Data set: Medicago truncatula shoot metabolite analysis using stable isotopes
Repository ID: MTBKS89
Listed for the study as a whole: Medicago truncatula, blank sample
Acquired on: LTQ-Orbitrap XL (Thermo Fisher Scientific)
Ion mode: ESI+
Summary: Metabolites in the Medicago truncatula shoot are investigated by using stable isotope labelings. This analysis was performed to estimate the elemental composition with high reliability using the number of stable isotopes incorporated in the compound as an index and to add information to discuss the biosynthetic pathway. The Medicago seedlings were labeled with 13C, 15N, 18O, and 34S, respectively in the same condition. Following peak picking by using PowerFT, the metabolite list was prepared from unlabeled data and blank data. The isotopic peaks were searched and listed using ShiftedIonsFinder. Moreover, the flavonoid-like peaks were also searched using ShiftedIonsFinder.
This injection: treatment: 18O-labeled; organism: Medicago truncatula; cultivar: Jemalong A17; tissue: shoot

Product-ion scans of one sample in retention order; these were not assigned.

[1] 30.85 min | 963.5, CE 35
VERY STRONG (> 60 %): 763.2 | STRONG (25–60 %): 605.0 919.3 604.1 605.7 617.3 | MEDIUM (5–25 %): 459.4 439.2 783.3 625.0 657.5 761.5 760.5 585.4 857.9 649.2 602.8 764.8 716.0 901.2 889.7 945.3 781.4 366.6 568.5 583.0 787.4 329.2 458.5 573.3 551.2 818.6 | WEAK (≤ 5 %): 399.2 944.5 861.3 875.1

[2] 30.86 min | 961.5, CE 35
VERY STRONG (> 60 %): 603.1 761.3 | STRONG (25–60 %): 457.4 917.6 873.4 459.2 605.1 759.2 | MEDIUM (5–25 %): 623.2 553.3 763.4 617.6 903.7 571.2 943.6 615.1 477.4 830.2 637.4 898.5 583.6 655.5 900.3 399.4 585.1 798.8 778.7 551.4 914.6 780.6 630.0 872.1 601.4 743.5 425.4 552.2

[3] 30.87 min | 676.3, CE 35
VERY STRONG (> 60 %): 645.1 | STRONG (25–60 %): 659.3 500.9 554.2 | MEDIUM (5–25 %): 633.0 637.4 634.7 641.5 429.2 469.2 625.2 591.4 631.6 535.4 538.6 499.9 633.9 615.4 517.5 630.9 453.2 648.7 427.2 635.5 557.3 629.2 373.6 556.2 623.2 216.2 379.4 487.4 231.5 657.4 593.0 241.2

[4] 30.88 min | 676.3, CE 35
VERY STRONG (> 60 %): 500.0 | MEDIUM (5–25 %): 216.2 234.1 252.0 482.2 657.2 658.2 643.5 | WEAK (≤ 5 %): 464.2 644.3 642.7 368.2

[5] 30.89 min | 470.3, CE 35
VERY STRONG (> 60 %): 362.8 | STRONG (25–60 %): 249.1 327.1 | MEDIUM (5–25 %): 231.1 304.0 303.2 345.1 362.2 309.2 248.1 283.3 | WEAK (≤ 5 %): 285.1

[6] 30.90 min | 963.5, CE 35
VERY STRONG (> 60 %): 763.2 919.5 657.4 | STRONG (25–60 %): 605.2 439.3 901.5 | MEDIUM (5–25 %): 604.6 459.4 625.1 877.7 832.7 945.3 831.9 457.4 745.8 903.5 603.2 931.1 585.1 653.3 860.9 411.2 902.9 658.3 397.1 619.4 927.1 819.4 650.9 904.9 599.5 761.4 516.2 617.0 801.4 861.6

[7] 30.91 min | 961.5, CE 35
VERY STRONG (> 60 %): 761.3 873.4 | STRONG (25–60 %): 899.4 551.3 943.3 903.4 459.4 830.5 552.2 763.1 630.3 801.2 | MEDIUM (5–25 %): 906.4 917.6 439.2 901.8 655.6 440.1 402.7 801.8 882.8 859.4 421.4 683.3 496.7 726.6 912.4 654.8 695.6 603.1 554.4 617.4 615.5 605.1 758.4 599.3

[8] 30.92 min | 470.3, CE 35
VERY STRONG (> 60 %): 362.9 | STRONG (25–60 %): 249.1 327.1 | MEDIUM (5–25 %): 304.0 362.2 231.0 345.0 303.2 247.9 | WEAK (≤ 5 %): 364.0 309.1 283.2 213.0 382.0

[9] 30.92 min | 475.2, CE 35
VERY STRONG (> 60 %): 287.1 417.3 | STRONG (25–60 %): 343.2 | MEDIUM (5–25 %): 387.2 214.2 373.3 213.1 401.2 | WEAK (≤ 5 %): 344.1 289.1

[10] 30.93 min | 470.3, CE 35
VERY STRONG (> 60 %): 363.9 | STRONG (25–60 %): 362.7 249.0 328.3 | MEDIUM (5–25 %): 304.1 327.5 230.9 232.0 305.1 250.1 346.1 453.2 283.2 345.2 310.2 309.2 | WEAK (≤ 5 %): 427.1 284.0 383.1 322.3 303.2

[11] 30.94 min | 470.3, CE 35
VERY STRONG (> 60 %): 364.8 | STRONG (25–60 %): 233.1 | MEDIUM (5–25 %): 251.1 305.8 364.0 329.0 327.1 347.1 305.1 231.0 363.0 250.2 426.9 249.1 345.1 303.2 | WEAK (≤ 5 %): 232.0 346.1 283.1 323.0 454.3 309.2 398.2 369.9 382.1 311.3 285.2

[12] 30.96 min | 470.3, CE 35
VERY STRONG (> 60 %): 362.8 | MEDIUM (5–25 %): 249.0 327.1 303.9 231.0 345.0 303.1 | WEAK (≤ 5 %): 309.2 247.8 283.2
